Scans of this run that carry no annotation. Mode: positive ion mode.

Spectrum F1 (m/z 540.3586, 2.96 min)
peak_list = [(144.1018, 999), (102.0554, 235), (145.1077, 172), (102.0928, 111), (363.8557, 38)]

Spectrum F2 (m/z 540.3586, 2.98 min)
peak_list = [(102.0572, 999), (144.1037, 652), (102.0915, 140), (123.0772, 107)]

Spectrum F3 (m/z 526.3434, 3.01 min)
peak_list = [(146.0821, 999), (526.3419, 244), (363.2568, 200), (189.1648, 75), (364.2568, 49), (327.2310, 32), (248.2070, 30)]

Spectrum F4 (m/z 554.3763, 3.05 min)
peak_list = [(554.3735, 999), (158.1193, 617), (159.1197, 59), (116.0706, 49), (116.1072, 25)]

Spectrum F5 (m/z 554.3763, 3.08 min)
peak_list = [(554.3719, 999), (158.1192, 898), (116.1086, 83), (159.1214, 78)]

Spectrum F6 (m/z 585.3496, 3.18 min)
peak_list = [(293.1765, 999), (235.1355, 257), (139.0407, 147), (294.1800, 126), (121.1023, 73), (234.1232, 72), (134.1106, 67), (236.1384, 57), (219.1026, 55), (202.0963, 53), (275.1664, 37), (207.1035, 37)]

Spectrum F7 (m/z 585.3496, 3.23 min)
peak_list = [(293.1767, 999), (235.1346, 151), (294.1798, 146), (139.0372, 106), (119.0857, 103), (234.1300, 81), (153.0926, 67), (137.0583, 60), (219.0976, 55), (275.1682, 51), (109.1009, 50), (173.0974, 46), (135.0829, 46), (111.0442, 46)]

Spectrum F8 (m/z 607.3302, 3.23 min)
peak_list = [(315.1590, 999), (607.3327, 723), (316.1634, 278), (315.3889, 35)]

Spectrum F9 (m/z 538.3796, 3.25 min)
peak_list = [(158.1188, 999), (116.1093, 244), (159.1219, 140), (116.0719, 72), (158.1694, 47), (327.2385, 31)]

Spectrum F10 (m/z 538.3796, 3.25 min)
peak_list = [(158.1183, 999), (116.0722, 596), (113.0599, 132), (116.1055, 130), (117.0783, 100), (139.0728, 70), (113.0727, 47), (100.0782, 37)]

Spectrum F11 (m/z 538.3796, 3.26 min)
peak_list = [(538.3752, 999), (158.1190, 711), (116.1099, 229), (100.0737, 36), (116.0720, 29), (113.0588, 29), (116.1375, 26)]

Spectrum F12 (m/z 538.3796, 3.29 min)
peak_list = [(538.3801, 999), (158.1188, 881), (116.1093, 102), (271.1618, 62), (116.0701, 60)]

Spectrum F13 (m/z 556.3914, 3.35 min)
peak_list = [(158.1187, 999), (116.1074, 382), (556.3851, 179), (116.0727, 169), (381.2618, 93), (248.1665, 85), (158.1593, 55), (158.2080, 49), (116.1382, 37), (159.1192, 35)]

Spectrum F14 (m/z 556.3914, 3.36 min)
peak_list = [(116.0710, 999), (158.1187, 439), (116.1106, 288), (117.1069, 235), (112.9245, 97), (140.1136, 88)]

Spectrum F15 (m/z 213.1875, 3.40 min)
peak_list = [(123.1175, 999), (149.1344, 213), (121.1033, 143), (107.0867, 137), (150.1379, 70), (151.1463, 66), (177.1667, 65), (111.1284, 46), (137.1344, 44), (123.1527, 41)]

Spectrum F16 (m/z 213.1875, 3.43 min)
peak_list = [(123.1160, 999), (195.1705, 438), (177.1620, 264), (149.1288, 262), (129.0939, 147), (107.0869, 108)]

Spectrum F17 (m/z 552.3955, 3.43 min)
peak_list = [(158.1186, 999), (552.3923, 883), (116.1102, 96), (159.1237, 55), (157.1675, 46)]

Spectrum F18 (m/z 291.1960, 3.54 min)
peak_list = [(291.1968, 999), (123.3665, 27)]

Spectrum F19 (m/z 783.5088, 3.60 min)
peak_list = [(403.2486, 999), (783.5175, 226), (404.2511, 219), (404.4419, 42), (400.9988, 33)]

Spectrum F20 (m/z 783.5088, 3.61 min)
peak_list = [(403.2510, 999), (404.2534, 285), (156.0413, 161), (385.2312, 67), (404.0146, 63), (403.3421, 42), (403.7209, 42)]

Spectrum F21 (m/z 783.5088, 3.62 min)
peak_list = [(403.2490, 999), (783.5099, 112), (404.2621, 100), (403.7693, 48), (403.2093, 35), (402.0377, 33)]

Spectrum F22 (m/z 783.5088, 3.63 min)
peak_list = [(403.2479, 999), (404.2533, 260), (403.2993, 88), (401.8744, 41)]

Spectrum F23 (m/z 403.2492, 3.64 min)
peak_list = [(403.2497, 999), (393.0496, 136), (315.2371, 118), (213.0905, 97), (341.2473, 67), (400.8036, 37), (213.1235, 17), (288.3048, 11)]

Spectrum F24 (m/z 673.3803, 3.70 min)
peak_list = [(673.3778, 999), (359.2068, 755), (283.1504, 397), (360.2077, 240), (207.0962, 129), (359.3000, 87), (329.1885, 79), (641.9197, 57), (359.7323, 36), (359.4157, 32)]

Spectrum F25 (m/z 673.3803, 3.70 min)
peak_list = [(283.1541, 999), (359.2064, 539), (207.1006, 320), (177.0905, 119), (284.1584, 97), (329.1801, 40), (641.3649, 39), (283.2115, 34)]

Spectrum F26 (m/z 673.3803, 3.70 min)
peak_list = [(177.0902, 999), (207.1004, 797), (283.1567, 148), (329.1922, 128), (177.1259, 42), (253.1358, 38), (178.0939, 34), (339.4104, 30)]

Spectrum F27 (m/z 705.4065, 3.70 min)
peak_list = [(673.3805, 999), (359.2072, 482), (360.2128, 196), (253.1454, 157), (674.3749, 150), (705.4027, 95), (284.1546, 90), (359.2549, 74), (674.0866, 74), (673.5266, 57), (675.3785, 55), (673.8777, 51), (359.7577, 43), (669.8021, 39)]

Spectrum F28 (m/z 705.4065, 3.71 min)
peak_list = [(207.1013, 999), (177.0909, 573), (283.1572, 306), (207.0676, 113), (178.0910, 75)]

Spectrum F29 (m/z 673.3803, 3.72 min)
peak_list = [(207.1018, 999), (283.1552, 957), (177.0908, 469), (359.2033, 401), (207.0569, 155), (207.1818, 80), (207.1413, 67), (178.0889, 65), (206.1026, 63), (283.0938, 60), (207.2106, 57), (329.2080, 54), (283.2051, 46), (208.1240, 46)]

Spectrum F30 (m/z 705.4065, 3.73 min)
peak_list = [(673.3755, 999), (359.2102, 599), (283.1531, 531), (674.3837, 185), (705.4095, 158), (673.8621, 86), (283.2812, 77), (141.0535, 68), (674.0866, 58), (207.1012, 50), (674.3320, 48), (673.4543, 41), (283.7261, 40), (359.7191, 40)]

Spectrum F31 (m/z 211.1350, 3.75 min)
peak_list = [(211.1335, 999), (140.0449, 439), (112.0536, 132), (105.0317, 106), (123.0432, 88), (137.0603, 87), (124.0491, 80), (109.0631, 69), (127.0855, 54), (137.0748, 41), (127.1051, 22), (140.0936, 13)]

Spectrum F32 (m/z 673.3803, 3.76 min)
peak_list = [(177.0897, 999), (207.1022, 597), (178.0938, 238), (329.3126, 59), (450.7113, 41), (643.4374, 41), (329.7400, 39), (329.4094, 36), (496.7297, 35)]

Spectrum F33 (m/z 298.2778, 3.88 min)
peak_list = [(102.0994, 999), (137.0615, 637), (177.0889, 207), (102.1270, 155), (137.0933, 84), (205.8961, 62)]

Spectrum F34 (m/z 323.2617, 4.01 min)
peak_list = [(165.1285, 999), (141.1292, 673), (265.2172, 508), (169.1233, 414), (139.1095, 277), (247.2074, 161), (166.1310, 153), (147.1157, 144), (157.1235, 111), (149.1311, 98), (109.0988, 91), (135.0783, 90), (159.1198, 68), (266.2174, 62)]

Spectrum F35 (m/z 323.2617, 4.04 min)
peak_list = [(141.1310, 999), (265.2098, 831), (139.1110, 664), (205.1550, 397), (121.1022, 305), (100.0455, 296), (165.1260, 279), (123.0808, 255), (161.1348, 227), (141.1496, 224), (140.1128, 158), (137.1305, 156), (139.1427, 102), (113.1518, 89)]

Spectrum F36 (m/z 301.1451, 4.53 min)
peak_list = [(301.1485, 999), (291.8132, 28)]

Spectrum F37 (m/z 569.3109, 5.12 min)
peak_list = [(569.3121, 999), (279.1577, 497), (261.1516, 258), (157.0484, 133), (551.2928, 123), (233.1163, 112), (343.7080, 77), (135.1161, 59), (280.1660, 44), (261.2914, 43), (291.1549, 35), (260.0386, 35), (343.7276, 32), (278.2521, 30)]

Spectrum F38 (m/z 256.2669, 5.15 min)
peak_list = [(256.2656, 999), (102.0930, 568), (123.1163, 85), (116.1089, 53)]

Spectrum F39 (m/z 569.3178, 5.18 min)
peak_list = [(569.3164, 999), (279.1635, 779), (278.8545, 60), (291.1635, 49), (233.1167, 35), (280.1588, 30), (279.8423, 28), (279.2313, 26)]

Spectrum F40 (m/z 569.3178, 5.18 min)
peak_list = [(279.1620, 999), (569.3165, 248), (291.1642, 242), (221.1205, 74), (233.1068, 64), (187.1110, 49), (279.2351, 47), (292.1598, 46), (493.2820, 36)]

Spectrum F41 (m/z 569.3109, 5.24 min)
peak_list = [(279.1601, 999), (280.1612, 174), (291.1576, 130), (292.1607, 100), (205.0791, 100), (233.1201, 97), (261.1566, 77), (221.1097, 40)]

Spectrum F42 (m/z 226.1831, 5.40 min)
peak_list = [(105.0700, 999), (118.0756, 956), (129.0718, 468), (107.0892, 275), (122.1102, 270), (118.0985, 129), (119.9473, 51)]

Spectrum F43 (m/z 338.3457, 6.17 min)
peak_list = [(135.1126, 999), (128.1451, 604), (100.0764, 512), (100.1078, 361), (121.0998, 314), (109.0981, 250), (115.0923, 249), (125.0948, 219), (128.1652, 109), (111.0805, 89)]

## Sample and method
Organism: Salinispora mooreana
MS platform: 6520 Quadrupole Time-of-Flight LC/MS
Preparation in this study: Cultures grown in A1 medium, extracted with ethyl acetate at day 7 and 12; LC-MS on an Agilent 6520 Q-TOF, positive ionization.
Extract: ethyl acetate
Medium: A1 medium
Time: day 7
Strain: CNS_237
Setting: isolation site: Palau
Data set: Salinispora chemotyping project
